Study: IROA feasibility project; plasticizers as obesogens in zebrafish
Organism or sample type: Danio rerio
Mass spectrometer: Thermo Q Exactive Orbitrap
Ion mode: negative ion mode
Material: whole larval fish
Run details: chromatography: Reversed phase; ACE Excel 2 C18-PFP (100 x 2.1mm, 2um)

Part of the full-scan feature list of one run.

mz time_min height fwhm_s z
294.139 9.55 4.2e4 2 1
201.114 9.55 5.8e4 2 1
419.193 9.55 3.8e4 3 1
189.016 9.56 2.6e4 3 -
243.124 9.59 6.7e4 2 1
302.106 9.60 2.6e4 2 -
471.149 9.62 2.5e4 3 1
92.025 9.63 4.0e4 4 -
273.134 9.65 5.5e4 2 1
343.213 9.65 3.6e4 3 1
180.973 9.67 1.9e5 88 -
92.025 9.67 4.2e4 4 -
245.103 9.69 2.6e4 2 -
167.129 9.70 1.7e5 2 -
159.103 9.70 1.1e5 3 1
171.103 9.70 7.0e4 16 1
199.097 9.70 3.2e4 3 -
237.113 9.71 9.3e4 3 1
189.113 9.71 4.0e4 16 1
145.052 9.71 6.5e4 3 -
422.139 9.72 6.7e4 2 1
318.138 9.72 3.6e4 2 1
193.090 9.73 3.2e4 4 -
257.139 9.73 9.6e4 3 1
112.989 9.73 5.3e4 13 -
153.075 9.74 1.2e5 2 -
144.045 9.74 4.4e4 3 -
289.130 9.75 2.9e4 3 1
114.990 9.78 3.9e4 89 -
309.100 9.78 2.4e4 3 -
112.989 9.78 4.8e4 2 -
273.134 9.79 7.0e4 3 1
245.139 9.82 6.2e4 3 1
278.143 9.82 3.0e4 5 -
306.918 9.82 2.5e4 65 -
213.114 9.82 3.4e4 3 1
367.213 9.83 5.9e4 4 1
129.976 9.84 7.5e4 86 -
146.966 9.84 2.7e4 85 -
384.936 9.85 2.8e4 69 -
92.025 9.85 4.5e4 9 -
238.931 9.85 3.2e4 85 -
223.095 9.86 8.9e4 2 1
140.986 9.86 6.6e4 89 -
102.956 9.87 1.9e5 88 1
257.139 9.87 5.9e4 4 -
113.989 9.89 9.3e4 90 -
316.947 9.89 5.5e4 87 -
187.134 9.89 4.2e4 2 1
245.139 9.90 2.6e4 3 1
228.994 9.90 3.5e4 22 -
182.989 9.91 1.5e5 29 -
151.040 9.91 7.0e4 2 -
278.143 9.92 3.2e4 2 -
277.024 9.94 8.9e4 4 -
88.988 9.94 7.8e4 3 -
253.108 9.94 2.9e4 3 -
97.059 9.95 5.0e4 3 1
343.213 9.95 4.2e4 3 1
226.027 9.95 1.7e5 4 1
199.008 9.95 9.0e4 4 1
304.082 9.95 6.1e4 2 -
271.008 9.95 3.4e4 3 1
276.128 9.95 3.0e4 3 -
150.002 9.96 3.0e4 5 -
208.031 9.96 3.3e4 3 -
241.107 9.97 5.6e4 2 1
415.111 9.97 3.8e4 2 1
273.134 9.97 2.6e4 2 -
278.143 9.99 7.5e4 2 -
444.158 9.99 8.0e4 1 -
484.082 9.99 3.7e4 1 -
406.066 9.99 2.8e4 1 -
426.048 9.99 2.9e4 1 -
405.991 10.00 3.5e4 2 -
88.988 10.00 1.2e5 3 -
92.007 10.00 9.8e4 69 -
245.056 10.00 6.3e4 2 -
320.133 10.00 4.9e4 1 -
162.839 10.00 4.0e4 3 -
645.199 10.00 1.4e5 2 -
364.163 10.00 5.9e4 2 -
98.995 10.00 5.8e4 2 -
134.061 10.00 5.3e4 2 -
599.200 10.01 1.1e5 2 -
326.124 10.01 7.9e4 2 -
93.007 10.01 5.3e4 14 -
880.319 10.01 1.6e5 2 1
400.078 10.01 8.7e4 3 -
92.025 10.01 5.6e4 6 -
206.353 10.01 1.7e5 2 -
280.609 10.01 8.1e4 2 -
646.203 10.01 6.2e4 2 -
205.733 10.02 1.3e5 1 -
205.742 10.02 9.4e4 2 -
350.112 10.02 8.1e4 4 -
365.097 10.02 1.5e5 3 -
238.891 10.02 5.6e4 245 -
888.339 10.02 3.8e4 2 -
651.216 10.03 7.5e4 3 1
